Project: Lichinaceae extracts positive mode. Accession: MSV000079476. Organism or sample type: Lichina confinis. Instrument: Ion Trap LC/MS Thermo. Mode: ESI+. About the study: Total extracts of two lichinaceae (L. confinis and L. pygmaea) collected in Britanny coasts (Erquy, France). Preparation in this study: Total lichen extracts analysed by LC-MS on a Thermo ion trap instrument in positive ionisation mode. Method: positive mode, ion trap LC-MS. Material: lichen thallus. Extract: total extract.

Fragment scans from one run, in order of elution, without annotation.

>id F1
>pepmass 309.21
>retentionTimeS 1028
192.41 / 7
206.11 / 7
212.82 / 9
220.02 / 5
221.10 / 4
223.70 / 5
233.34 / 7
247.97 / 9
248.96 / 5
263.03 / 7
263.93 / 9
265.89 / 6
267.24 / 6
273.06 / 9
277.32 / 9
278.87 / 12
280.62 / 5
286.08 / 14
290.97 / 100
291.92 / 53
297.53 / 4
301.28 / 5
307.67 / 17

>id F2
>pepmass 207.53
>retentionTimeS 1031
71.18 / 5
80.93 / 5
82.96 / 9
88.99 / 14
110.72 / 5
129.14 / 7
131.05 / 7
133.85 / 11
136.40 / 8
147.24 / 5
148.20 / 16
149.02 / 100
161.13 / 11
162.04 / 6
163.14 / 5
165.81 / 5
171.06 / 7
177.96 / 5
178.83 / 15
182.70 / 9
184.05 / 8
184.90 / 13
186.60 / 11
189.09 / 29
192.23 / 5
195.73 / 18
196.64 / 13
200.04 / 11
202.06 / 8
204.36 / 12
207.35 / 51

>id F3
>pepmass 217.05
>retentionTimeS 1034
80.05 / 4
90.96 / 11
98.74 / 4
107.58 / 4
108.75 / 5
121.13 / 11
144.88 / 18
149.03 / 6
157.13 / 36
159.86 / 12
161.40 / 3
171.04 / 16
174.81 / 11
175.92 / 37
183.29 / 11
189.07 / 16
189.95 / 5
193.08 / 83
195.45 / 4
197.86 / 26
198.81 / 28
199.81 / 4
200.93 / 9
212.82 / 6
215.52 / 37
216.71 / 100

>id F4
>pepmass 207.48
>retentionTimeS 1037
81.21 / 8
94.39 / 6
124.37 / 6
144.97 / 22
147.19 / 15
149.02 / 78
150.98 / 31
152.23 / 5
160.62 / 13
161.96 / 11
163.17 / 10
166.05 / 15
176.28 / 9
179.02 / 4
181.14 / 9
183.55 / 25
184.89 / 25
189.07 / 23
189.94 / 28
191.28 / 11
192.22 / 46
195.02 / 4
198.43 / 8
207.22 / 100

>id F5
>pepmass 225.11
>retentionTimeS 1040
87.67 / 4
92.98 / 20
95.37 / 5
99.09 / 6
99.89 / 8
108.90 / 4
116.90 / 5
120.89 / 13
121.99 / 5
133.81 / 5
146.95 / 4
148.71 / 8
156.18 / 7
164.20 / 6
164.87 / 100
165.75 / 21
176.98 / 16
177.91 / 18
178.83 / 14
183.03 / 28
183.84 / 38
187.45 / 9
188.97 / 19
196.79 / 10
198.81 / 13
200.74 / 32
201.51 / 16
204.27 / 6
206.11 / 32
207.05 / 48
214.70 / 6
218.75 / 16
225.07 / 19

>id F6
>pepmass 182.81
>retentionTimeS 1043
123.17 / 4
140.83 / 3
141.89 / 72
155.01 / 6
159.02 / 10
159.68 / 52
164.28 / 3
165.00 / 13
182.73 / 100

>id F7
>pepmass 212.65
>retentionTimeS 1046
93.05 / 24
94.12 / 28
95.16 / 29
96.96 / 41
98.01 / 4
116.89 / 21
119.15 / 56
124.37 / 37
138.62 / 19
140.98 / 5
151.25 / 30
153.05 / 8
154.38 / 46
155.71 / 31
159.23 / 15
162.91 / 6
166.59 / 90
168.47 / 20
170.20 / 9
170.93 / 6
175.95 / 9
176.88 / 19
179.71 / 11
184.25 / 100
185.14 / 79
194.46 / 73
195.10 / 53
198.15 / 25
200.53 / 13
202.33 / 17
206.94 / 39
207.55 / 97
209.84 / 6

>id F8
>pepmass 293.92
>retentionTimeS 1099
93.05 / 6
100.63 / 15
104.91 / 23
131.00 / 7
146.89 / 12
155.25 / 17
163.29 / 9
164.62 / 14
170.04 / 30
174.45 / 11
179.35 / 9
181.26 / 11
187.24 / 13
190.69 / 4
209.04 / 22
217.25 / 13
220.10 / 10
221.45 / 5
223.12 / 11
230.77 / 5
241.08 / 14
246.93 / 4
249.00 / 28
254.05 / 8
258.87 / 31
270.20 / 20
270.99 / 5
275.04 / 49
276.28 / 96
277.10 / 100
279.13 / 7
280.28 / 5
281.84 / 19
288.84 / 5
290.16 / 9
294.09 / 31

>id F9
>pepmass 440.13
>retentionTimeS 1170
423.07 / 100
433.76 / 15
439.82 / 6

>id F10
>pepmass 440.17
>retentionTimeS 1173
410.43 / 41
411.43 / 21
419.26 / 100
423.15 / 43
429.00 / 22
432.43 / 18
437.76 / 83

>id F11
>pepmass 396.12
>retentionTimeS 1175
255.26 / 72
357.28 / 22
378.79 / 67
381.35 / 38
392.73 / 71
396.34 / 100

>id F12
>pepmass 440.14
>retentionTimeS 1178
236.83 / 9
354.14 / 40
364.93 / 13
418.43 / 17
423.30 / 100
437.04 / 9
440.03 / 59

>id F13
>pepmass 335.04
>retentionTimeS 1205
132.85 / 15
176.86 / 13
194.95 / 100
228.91 / 9
272.75 / 6
290.88 / 4

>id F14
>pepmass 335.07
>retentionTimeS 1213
132.84 / 13
140.66 / 4
176.87 / 14
194.93 / 100
226.00 / 4
228.82 / 8
272.88 / 5

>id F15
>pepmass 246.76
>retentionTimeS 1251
80.91 / 21
101.04 / 11
107.08 / 61
114.15 / 29
120.88 / 8
129.69 / 20
174.94 / 40
176.01 / 13
179.51 / 21
183.09 / 24
188.27 / 61
189.32 / 8
191.00 / 23
192.61 / 13
202.94 / 15
203.88 / 29
204.77 / 94
209.97 / 29
212.62 / 8
213.98 / 10
218.73 / 100
222.71 / 11
223.62 / 17
226.11 / 41
227.75 / 13
228.40 / 21
229.14 / 43
229.90 / 11
230.93 / 43
236.49 / 14
240.49 / 16
241.46 / 100
242.07 / 6
243.81 / 76

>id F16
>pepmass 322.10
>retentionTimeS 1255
146.84 / 20
163.02 / 7
231.55 / 12
272.69 / 100
276.90 / 26
302.48 / 17
304.10 / 13
322.02 / 11

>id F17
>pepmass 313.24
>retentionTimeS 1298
312.44 / 15
313.21 / 100

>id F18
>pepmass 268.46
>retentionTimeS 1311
93.11 / 13
108.98 / 26
173.21 / 8
184.01 / 6
207.98 / 16
210.62 / 10
231.95 / 11
240.95 / 7
244.52 / 16
250.60 / 6
252.24 / 70
265.26 / 7
268.18 / 100

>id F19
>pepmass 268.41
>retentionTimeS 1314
127.95 / 2
145.18 / 5
150.73 / 3
169.61 / 6
182.63 / 6
197.30 / 5
207.88 / 40
224.03 / 3
226.07 / 3
249.99 / 4
254.45 / 14
262.24 / 22
268.14 / 100

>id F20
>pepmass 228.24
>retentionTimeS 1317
70.45 / 7
73.93 / 11
81.13 / 4
84.17 / 3
84.87 / 13
88.06 / 70
93.05 / 4
99.97 / 3
102.08 / 30
111.16 / 3
115.98 / 16
121.10 / 4
130.02 / 7
142.07 / 8
143.88 / 3
157.99 / 6
226.71 / 7
228.23 / 100

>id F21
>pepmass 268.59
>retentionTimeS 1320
81.00 / 9
157.02 / 9
166.99 / 9
211.04 / 9
212.16 / 4
221.81 / 10
242.22 / 2
249.70 / 11
250.38 / 11
251.29 / 6
268.20 / 100

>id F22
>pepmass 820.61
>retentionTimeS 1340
256.88 / 4
301.07 / 5
352.93 / 12
440.80 / 10
506.39 / 4
617.55 / 5
803.30 / 100
820.65 / 16

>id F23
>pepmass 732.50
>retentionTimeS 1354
439.17 / 17
476.51 / 13
586.34 / 8
696.65 / 60
699.25 / 22
715.29 / 100

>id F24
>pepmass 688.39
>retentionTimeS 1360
367.01 / 26
464.79 / 12
525.21 / 23
554.80 / 39
627.39 / 26
628.47 / 7
641.45 / 32
669.53 / 31
688.30 / 100

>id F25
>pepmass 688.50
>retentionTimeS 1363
220.04 / 12
220.97 / 7
256.53 / 12
282.85 / 12
301.02 / 37
309.13 / 9
353.06 / 19
396.89 / 4
467.01 / 11
484.18 / 6
550.78 / 14
641.46 / 6
671.22 / 100
688.25 / 8

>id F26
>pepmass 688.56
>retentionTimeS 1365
344.89 / 7
476.90 / 5
527.54 / 8
583.04 / 17
627.48 / 7
642.12 / 5
671.36 / 100
686.89 / 7
688.52 / 8

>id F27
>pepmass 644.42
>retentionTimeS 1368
253.56 / 7
266.74 / 6
300.77 / 6
583.05 / 8
627.25 / 100
644.29 / 40

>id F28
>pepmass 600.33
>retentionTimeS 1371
256.82 / 20
326.95 / 8
363.29 / 6
415.19 / 7
583.14 / 100
600.47 / 12

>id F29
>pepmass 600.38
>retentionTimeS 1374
583.08 / 100
600.66 / 12

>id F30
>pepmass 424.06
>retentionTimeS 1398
133.09 / 18
177.13 / 15
181.56 / 24
195.18 / 12
220.86 / 9
228.84 / 24
263.55 / 22
272.86 / 12
283.03 / 77
335.32 / 10
379.30 / 45
393.23 / 16
404.28 / 14
405.46 / 16
407.24 / 100
410.93 / 15

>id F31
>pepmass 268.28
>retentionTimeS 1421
96.97 / 5
106.76 / 5
110.69 / 5
113.97 / 5
138.96 / 5
149.07 / 7
150.41 / 5
151.55 / 5
163.06 / 5
176.98 / 11
180.79 / 5
198.10 / 8
226.16 / 4
233.06 / 75
251.04 / 100

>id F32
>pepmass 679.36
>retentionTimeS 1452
283.29 / 1
493.34 / 2
602.35 / 9
641.69 / 1
679.58 / 100

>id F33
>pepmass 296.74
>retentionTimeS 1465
149.10 / 10
151.02 / 14
173.92 / 16
194.94 / 51
201.26 / 9
208.09 / 9
228.70 / 100
231.36 / 25
234.09 / 60
235.22 / 8
241.28 / 18
243.06 / 30
266.81 / 10
278.79 / 98
279.43 / 5

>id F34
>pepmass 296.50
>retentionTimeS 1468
123.20 / 30
124.98 / 11
135.90 / 5
170.08 / 19
175.28 / 32
194.86 / 6
260.01 / 2
265.28 / 27
276.57 / 27
278.90 / 18
280.28 / 14
283.91 / 5
294.72 / 4
296.36 / 100

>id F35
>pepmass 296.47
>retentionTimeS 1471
109.06 / 21
126.89 / 19
135.29 / 32
138.71 / 22
152.09 / 20
166.23 / 9
174.01 / 19
183.91 / 11
227.78 / 54
260.33 / 17
261.04 / 11
277.98 / 26
279.05 / 100

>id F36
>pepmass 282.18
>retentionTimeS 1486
128.02 / 6
135.01 / 6
141.75 / 5
148.92 / 7
156.26 / 5
163.01 / 4
177.11 / 5
198.13 / 5
247.09 / 100
264.32 / 13
265.09 / 78

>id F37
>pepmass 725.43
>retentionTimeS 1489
397.26 / 4
398.48 / 2
399.27 / 13
400.04 / 4
417.51 / 2
434.85 / 10
438.18 / 2
440.77 / 8
451.46 / 4
480.04 / 2
609.51 / 2
689.35 / 2
725.48 / 100

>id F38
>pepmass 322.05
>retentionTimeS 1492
109.17 / 17
151.92 / 43
193.10 / 17
194.54 / 20
229.26 / 14
231.14 / 77
235.15 / 43
261.19 / 100
272.72 / 44
277.21 / 34
280.86 / 18
282.92 / 42
285.07 / 16
286.95 / 42
303.31 / 86
319.03 / 34

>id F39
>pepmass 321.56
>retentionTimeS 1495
145.09 / 58
146.76 / 8
149.96 / 36
152.79 / 35
168.79 / 18
191.27 / 12
194.73 / 59
223.35 / 13
224.49 / 12
232.99 / 5
241.73 / 26
254.32 / 51
276.24 / 40
281.63 / 35
286.29 / 13
290.83 / 17
292.26 / 11
300.60 / 35
303.01 / 100
305.26 / 7
321.19 / 12
321.90 / 7

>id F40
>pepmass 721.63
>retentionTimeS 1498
397.21 / 30
404.16 / 2
405.99 / 2
409.77 / 3
410.98 / 2
415.01 / 3
419.39 / 6
424.72 / 4
430.33 / 4
432.46 / 2
434.25 / 5
436.50 / 12
437.37 / 10
590.25 / 2
616.55 / 4
702.91 / 1
721.55 / 100
